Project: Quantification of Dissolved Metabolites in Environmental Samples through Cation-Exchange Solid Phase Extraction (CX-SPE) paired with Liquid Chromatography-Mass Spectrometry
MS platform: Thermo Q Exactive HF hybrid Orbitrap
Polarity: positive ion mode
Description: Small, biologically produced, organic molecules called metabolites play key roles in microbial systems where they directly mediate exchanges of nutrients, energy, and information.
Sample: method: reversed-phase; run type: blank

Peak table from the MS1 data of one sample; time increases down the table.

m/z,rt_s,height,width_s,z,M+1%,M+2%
342.129,294,1.6e5,4,-,-,-
283.065,294,1.2e5,4,-,-,-
159.041,294,1.1e5,4,-,-,-
292.092,294,9.1e4,4,-,-,-
175.117,294,8.5e4,4,-,-,-
618.191,294,8.2e4,2,-,-,-
140.049,294,6.6e4,4,-,-,-
328.063,294,6.6e4,4,-,-,-
580.244,294,6.4e4,2,-,-,-
172.146,295,3.9e5,4,1,9,-
150.552,295,2.8e5,4,-,-,-
399.144,295,2.5e5,3,-,-,-
234.158,295,1.9e5,5,-,-,-
132.078,295,1.7e5,3,-,-,-
483.096,295,1.4e5,4,1,48,-
123.097,295,1.2e5,4,-,-,-
300.096,295,1.1e5,4,-,-,-
617.186,295,1.1e5,3,-,-,-
257.596,295,9.4e4,3,-,-,-
266.058,295,9.0e4,3,-,-,-
445.149,295,8.4e4,3,-,-,-
152.095,295,7.9e4,3,-,-,-
579.239,295,7.8e4,3,-,-,-
478.137,295,6.9e4,4,-,-,-
281.027,295,6.1e4,4,-,-,-
277.056,295,6.1e4,4,-,-,-
341.291,295,1.3e5,3,1,24,-
216.207,295,8.4e4,4,-,-,-
305.075,295,7.6e4,3,-,-,-
183.988,295,6.2e4,6,-,-,-
150.085,295,1.4e5,4,-,-,-
223.012,295,9.9e4,4,-,-,-
307.084,295,8.6e4,4,-,-,-
191.034,295,1.6e5,3,-,-,-
166.592,295,1.1e5,5,-,-,-
179.090,295,9.0e4,4,-,-,-
201.160,295,6.1e4,4,-,-,-
264.048,296,8.9e4,4,-,-,-
141.107,296,9.0e4,3,-,-,-
273.127,296,2.5e5,4,1,12,-
274.201,296,1.9e5,3,-,-,-
174.538,296,7.7e4,3,-,-,-
183.989,296,6.6e4,9,-,-,-
250.051,297,1.5e5,4,-,-,-
256.191,297,9.8e4,3,-,-,-
153.091,297,1.6e5,5,-,-,-
209.154,297,8.2e4,4,-,-,-
245.096,297,6.4e4,6,-,-,-
133.065,297,9.7e4,5,-,-,-
184.133,298,2.6e5,4,1,13,-
188.165,298,2.5e5,3,1,14,-
298.144,298,8.4e4,3,-,-,-
102.533,298,2.9e5,12,-,-,-
216.066,299,2.3e5,3,-,-,-
177.055,299,1.5e5,9,-,-,-
149.060,299,1.2e5,5,-,-,-
199.988,301,4.0e5,53,-,-,-
250.086,301,1.4e5,2,1,21,-
152.107,301,2.3e5,8,1,8,-
183.055,301,6.1e4,5,-,-,-
240.196,302,6.4e4,6,-,-,-
102.041,302,8.8e4,26,-,-,-
123.081,302,7.9e4,5,-,-,-
242.045,304,1.2e5,4,-,-,-
111.044,305,7.9e4,4,-,-,-
184.133,305,2.1e5,4,-,-,-
245.139,306,8.2e4,3,-,-,-
230.085,306,1.1e5,5,-,-,-
195.065,306,7.7e4,4,-,-,-
284.058,307,7.3e4,3,-,-,-
175.573,307,3.5e5,3,2,19,-
189.112,307,3.2e5,3,1,11,-
171.102,307,3.1e5,3,-,-,-
221.060,307,3.0e5,3,1,11,-
268.086,307,3.0e5,3,1,14,-
309.112,307,2.2e5,3,1,17,-
125.096,307,1.4e5,3,-,-,-
152.017,308,1.9e5,117,-,-,-
162.091,308,1.4e5,3,-,-,-
155.053,308,2.4e5,6,-,-,-
213.160,308,2.2e5,4,1,12,-
210.205,310,2.0e5,21,-,-,-
212.165,310,1.1e5,4,-,-,-
198.113,310,6.3e4,3,-,-,-
190.050,310,1.3e5,3,-,-,-
206.154,310,1.6e5,126,-,-,-
216.066,310,9.2e4,3,-,-,-
328.100,311,2.8e5,3,1,21,-
133.101,311,7.6e4,13,-,-,-
156.102,311,6.2e4,5,-,-,-
213.066,312,1.7e5,4,-,-,-
236.181,312,1.7e5,2,2,24,-
227.175,312,1.6e5,2,-,-,-
188.563,312,4.1e5,34,-,-,-
471.355,312,2.9e5,2,1,26,-
147.044,313,1.1e5,5,-,-,-
161.565,313,1.4e5,3,-,-,-
182.078,313,7.0e4,3,-,-,-
169.977,314,1.6e5,268,-,-,-
209.077,314,8.4e4,14,-,-,-
102.028,314,7.3e4,10,-,-,-
252.091,314,6.1e4,8,-,-,-
179.107,315,4.4e5,4,1,12,-
211.079,315,1.1e5,4,-,-,-
147.062,315,6.4e4,7,-,-,-
350.082,316,1.5e5,3,-,-,-
198.055,316,1.1e5,4,-,-,-
240.196,316,1.5e5,4,-,-,-
202.144,316,6.2e4,4,-,-,-
111.021,317,4.2e5,122,-,-,-
238.180,317,1.2e5,3,-,-,-
288.196,317,9.0e4,3,-,-,-
316.155,317,8.6e4,25,-,-,-
227.983,318,8.6e4,222,-,-,-
244.133,318,9.3e4,65,-,-,-
150.085,319,1.4e5,4,-,-,-
211.097,319,4.1e5,3,1,11,-
256.154,319,1.7e5,3,-,-,-
105.034,319,1.5e5,3,-,-,-
241.118,319,2.5e5,3,1,16,-
198.004,319,1.2e5,3,-,-,-
350.082,320,1.8e5,3,1,27,-
245.067,320,8.3e4,2,-,-,-
202.180,320,2.1e5,3,-,-,-
183.989,320,6.7e4,5,-,-,-
221.060,321,1.2e5,3,-,-,-
224.071,321,6.2e4,4,-,-,-
159.578,321,1.5e5,3,-,-,-
300.112,321,1.4e5,3,-,-,-
121.101,321,1.7e5,3,-,-,-
235.075,321,1.4e5,3,-,-,-
180.091,321,6.9e4,3,-,-,-
166.123,322,1.3e5,6,-,-,-
102.027,322,8.3e4,3,-,-,-
463.230,323,8.8e4,3,-,-,-
183.988,323,6.7e4,5,-,-,-
214.050,323,2.1e5,5,1,14,-
216.066,323,9.7e4,3,-,-,-
123.097,323,9.3e4,4,-,-,-
302.212,323,6.6e4,3,-,-,-
302.115,324,8.1e4,4,-,-,-
191.164,324,2.6e5,5,1,10,-
213.146,324,1.9e5,4,-,-,-
167.070,324,6.2e4,4,-,-,-
236.222,325,1.4e5,4,-,-,-
216.094,325,1.2e5,26,-,-,-
174.055,325,6.1e4,3,-,-,-
227.070,325,9.0e4,3,-,-,-
246.080,327,7.3e4,4,-,-,-
238.144,327,7.7e4,4,-,-,-
188.128,327,2.2e5,4,1,13,-
266.175,327,1.0e5,3,-,-,-
230.118,329,7.6e4,54,-,-,-
184.133,329,1.6e5,4,-,-,-
191.070,329,1.1e5,4,-,-,-
188.563,330,4.3e5,12,-,-,-
136.022,330,1.9e5,6,-,-,-
328.100,330,1.6e5,3,1,20,-
254.136,330,8.3e4,41,-,-,-
196.170,330,1.2e5,17,-,-,-
111.021,331,3.8e5,13,-,-,-
175.075,331,2.0e5,3,-,-,-
226.050,331,2.0e5,3,1,19,-
105.034,331,1.7e5,3,-,-,-
163.075,331,1.1e5,4,-,-,-
181.086,331,1.0e5,3,-,-,-
183.989,331,7.2e4,7,-,-,-
232.170,331,6.9e4,3,-,-,-
232.154,331,1.4e5,79,-,-,-
171.560,331,6.7e4,3,-,-,-
167.576,331,1.5e5,4,-,-,-
228.138,331,1.2e5,52,-,-,-
102.028,332,8.6e4,11,-,-,-
155.107,332,2.3e5,5,-,-,-
274.201,333,1.0e5,3,-,-,-
109.102,333,1.4e5,5,-,-,-
216.066,334,1.1e5,4,-,-,-
177.055,334,2.1e5,3,1,12,-
205.050,334,1.8e5,3,-,-,-
214.069,334,9.7e4,7,-,-,-
183.988,334,6.6e4,1,-,-,-
240.196,335,1.2e5,4,-,-,-
94.546,335,8.6e4,43,-,-,-
177.091,335,7.6e4,3,-,-,-
268.133,335,7.2e4,3,-,-,-
308.128,336,1.1e5,7,-,-,-
296.141,336,8.2e4,3,-,-,-
170.060,336,1.2e5,4,-,-,-
220.097,336,6.1e4,4,-,-,-
258.149,337,1.6e5,66,-,-,-
172.076,337,1.1e5,4,-,-,-
170.063,337,9.2e4,3,-,-,-
339.158,337,8.6e4,2,-,-,-
209.107,337,1.6e5,68,-,-,-
214.110,337,9.6e4,10,-,-,-
183.988,337,6.2e4,3,-,-,-
230.045,338,7.2e4,4,-,-,-
249.095,339,1.0e5,3,-,-,-
138.091,339,8.4e4,7,-,-,-
188.563,339,4.2e5,16,-,-,-
166.086,339,1.1e5,5,-,-,-
105.034,339,8.0e4,4,-,-,-
162.091,341,2.8e5,5,1,11,-
160.076,341,8.0e4,5,-,-,-
186.055,342,2.3e5,3,-,-,-
205.143,342,9.5e4,3,-,-,-
453.344,342,9.2e4,3,-,-,-
173.165,342,1.2e5,4,-,-,-
255.102,343,1.1e5,3,-,-,-
205.050,343,8.6e4,3,-,-,-
183.989,343,7.8e4,4,-,-,-
226.050,344,2.7e5,3,1,15,-
123.117,344,6.5e4,7,-,-,-
264.102,344,1.2e5,4,-,-,-
183.138,344,8.6e4,3,-,-,-
214.050,345,1.4e5,5,-,-,-
183.989,345,6.3e4,3,-,-,-
312.160,345,1.4e5,3,1,20,-
346.175,345,9.6e4,3,-,-,-
124.112,346,2.9e5,3,-,-,-
139.112,346,1.0e5,10,-,-,-
188.128,346,2.0e5,3,-,-,-
213.066,346,1.4e5,4,-,-,-
109.065,346,1.2e5,4,-,-,-
166.123,346,1.6e5,9,-,-,-
151.112,346,1.0e5,5,-,-,-
250.086,347,6.2e4,3,-,-,-
310.014,348,7.6e4,3,-,-,-
117.070,348,7.2e4,4,-,-,-
198.055,349,2.3e5,6,1,13,-
255.065,350,6.1e4,3,-,-,-
183.989,350,6.9e4,6,-,-,-
352.212,350,6.1e4,10,-,-,-
189.055,351,6.4e4,3,-,-,-
225.123,351,6.1e4,3,-,-,-
171.055,351,6.8e4,5,-,-,-
111.021,352,3.9e5,43,-,-,-
280.097,352,8.1e4,2,-,-,-
230.045,353,1.1e5,5,-,-,-
214.050,353,8.5e4,4,-,-,-
288.217,353,2.2e5,2,1,17,-
270.207,353,7.4e4,4,-,-,-
174.091,354,1.9e5,4,-,-,-
180.138,354,1.4e5,7,-,-,-
102.092,354,1.6e5,33,-,-,-
190.123,354,7.2e4,4,-,-,-
188.563,355,4.2e5,6,-,-,-
242.045,355,2.2e5,4,1,16,-
167.107,355,1.1e5,8,-,-,-
183.989,355,7.2e4,3,-,-,-
247.154,356,8.5e4,3,-,-,-
229.144,356,6.6e4,2,-,-,-
284.128,357,1.2e5,47,1,27,-
162.091,357,1.7e5,4,-,-,-
177.091,358,1.7e5,5,1,15,-
212.165,358,1.2e5,3,-,-,-
199.988,358,3.6e5,78,-,-,-
183.989,358,6.9e4,4,-,-,-
151.075,359,1.9e5,3,-,-,-
475.326,360,2.5e5,3,1,24,-
227.175,360,1.7e5,3,2,28,-
498.402,360,1.4e5,3,1,29,-
470.371,360,1.0e5,3,-,-,-
283.165,360,4.1e5,3,1,14,-
305.147,360,2.6e5,3,1,14,-
226.050,360,2.6e5,3,1,15,-
213.066,360,1.1e5,4,-,-,-
172.170,360,6.3e4,4,-,-,-
191.045,360,1.4e5,3,-,-,-
236.107,360,7.7e4,2,-,-,-
141.029,361,1.7e5,3,-,-,-
188.563,361,3.8e5,7,-,-,-
286.180,361,1.2e5,3,1,19,-
183.988,361,6.5e4,3,-,-,-
225.123,363,9.3e4,3,-,-,-
175.075,363,1.0e5,6,-,-,-
230.045,364,9.1e4,3,-,-,-
102.028,364,1.0e5,12,-,-,-
162.091,364,8.2e4,3,-,-,-
187.133,365,6.4e4,4,-,-,-
188.563,365,3.8e5,6,-,-,-
221.074,365,2.1e5,3,-,-,-
286.180,365,1.5e5,3,1,21,-
216.138,365,6.2e4,4,-,-,-
204.139,365,2.9e5,4,1,16,-
183.989,365,7.5e4,4,-,-,-
164.552,367,1.6e5,3,-,-,-
185.065,367,1.1e5,2,-,-,-
328.097,367,7.6e4,3,-,-,-
149.060,367,4.0e5,3,1,10,-
287.071,367,2.2e5,3,1,16,-
333.076,367,1.4e5,2,-,-,-
121.029,367,1.3e5,3,-,-,-
174.091,367,1.0e5,6,-,-,-
183.989,367,7.9e4,3,-,-,-
209.060,368,8.7e4,3,-,-,-
191.107,368,6.5e4,8,-,-,-
195.084,369,1.2e5,4,-,-,-
213.037,369,7.1e4,3,-,-,-
223.012,369,7.1e4,9,-,-,-
188.563,370,4.2e5,4,-,-,-
422.142,370,1.1e5,3,1,30,-
198.055,370,6.4e4,4,-,-,-
236.165,371,2.6e5,4,1,21,-
206.081,371,1.8e5,3,-,-,-
163.039,371,1.4e5,4,-,-,-
183.989,371,6.9e4,6,-,-,-
270.113,372,1.2e5,3,-,-,-
213.091,372,1.5e5,54,-,-,-
225.094,373,1.4e5,8,-,-,-
304.227,373,9.1e4,4,-,-,-
421.093,373,4.2e5,3,1,26,8
166.123,374,8.7e4,5,-,-,-
212.128,375,1.8e5,3,-,-,-
216.096,375,1.4e5,105,-,-,-
174.185,375,1.1e5,3,-,-,-
218.157,375,1.4e5,76,-,-,-
190.058,375,7.8e4,15,-,-,-
233.201,375,1.7e5,28,1,15,-
274.090,375,1.3e5,15,-,-,-
166.086,376,1.3e5,7,-,-,-
193.097,376,8.3e4,7,-,-,-
135.081,377,6.6e4,12,-,-,-
203.128,377,2.2e5,3,-,-,-
162.068,377,2.2e5,3,2,18,-
182.581,377,1.6e5,3,-,-,-
323.128,377,1.6e5,3,-,-,-
139.112,377,1.5e5,7,-,-,-
282.101,377,9.7e4,3,-,-,-
226.050,377,7.2e4,7,-,-,-
185.117,377,1.4e5,3,-,-,-
235.075,377,1.0e5,3,-,-,-
361.197,377,9.9e4,2,-,-,-
360.191,377,8.0e4,2,-,-,-
151.075,377,7.8e4,4,-,-,-
156.991,378,1.7e5,168,-,-,-
209.154,378,1.3e5,4,-,-,-
260.165,378,9.7e4,3,-,-,-
149.096,379,2.8e5,4,1,11,-
213.999,379,8.7e4,4,-,-,-
167.107,379,1.5e5,7,-,-,-
102.027,379,8.5e4,5,-,-,-
189.091,380,1.5e5,3,-,-,-
216.196,380,1.0e5,3,-,-,-
225.055,380,7.1e4,3,-,-,-
175.075,380,7.0e4,4,-,-,-
216.159,381,1.5e5,3,-,-,-
240.069,381,6.9e4,32,-,-,-
243.065,381,6.1e4,3,-,-,-
198.149,381,2.3e5,3,1,15,-
180.138,381,1.5e5,7,-,-,-
296.141,382,1.6e5,3,-,-,-
158.154,382,1.3e5,4,-,-,-
292.133,382,9.3e4,3,-,-,-
423.089,382,7.0e4,5,-,-,-
195.042,382,8.0e4,3,-,-,-
183.988,382,7.8e4,6,-,-,-
200.074,382,4.0e5,4,1,10,-
204.139,382,6.1e4,4,-,-,-
181.054,383,3.1e5,3,-,-,-
201.567,383,8.1e4,3,-,-,-
255.159,383,3.4e5,3,1,18,-
110.521,383,1.1e5,87,-,-,-
147.080,383,8.4e4,4,-,-,-
224.071,383,6.7e4,5,-,-,-
326.160,384,7.4e4,3,-,-,-
167.549,384,2.0e5,5,-,-,-
114.039,384,1.1e5,138,-,-,-
223.012,384,9.0e4,8,-,-,-
202.180,384,1.7e5,3,-,-,-
183.989,384,9.2e4,10,-,-,-
114.559,384,6.2e4,9,-,-,-
101.985,385,1.6e5,250,-,-,-
177.091,385,1.3e5,3,-,-,-
102.092,385,1.9e5,12,-,-,-
194.975,385,1.5e5,245,-,-,-
181.090,385,1.4e5,3,-,-,-
282.131,385,1.2e5,90,-,-,-
356.132,385,8.3e4,2,-,-,-
178.991,385,8.2e4,229,-,-,-
109.023,385,2.9e5,199,-,-,-
125.038,385,1.9e5,240,-,-,-
184.818,385,1.7e5,3,-,-,-
173.603,385,1.5e5,2,-,-,-
195.994,385,1.0e5,190,-,-,-
278.910,385,9.4e4,140,-,-,-
205.086,385,6.8e4,3,-,-,-
199.029,386,3.8e5,167,-,-,-
194.118,386,2.1e5,202,-,-,-
94.546,386,1.4e5,19,-,-,-
185.189,386,1.1e5,3,-,-,-
350.175,386,7.7e4,3,-,-,-
186.019,386,7.6e4,253,-,-,-
128.036,386,7.1e4,9,-,-,-
183.936,386,6.6e4,3,-,-,-
110.522,386,4.2e5,208,-,-,-
209.077,386,1.6e5,43,-,-,-
111.537,386,1.3e5,6,-,-,-
168.010,386,8.8e4,154,-,-,-
244.170,386,6.1e4,4,-,-,-
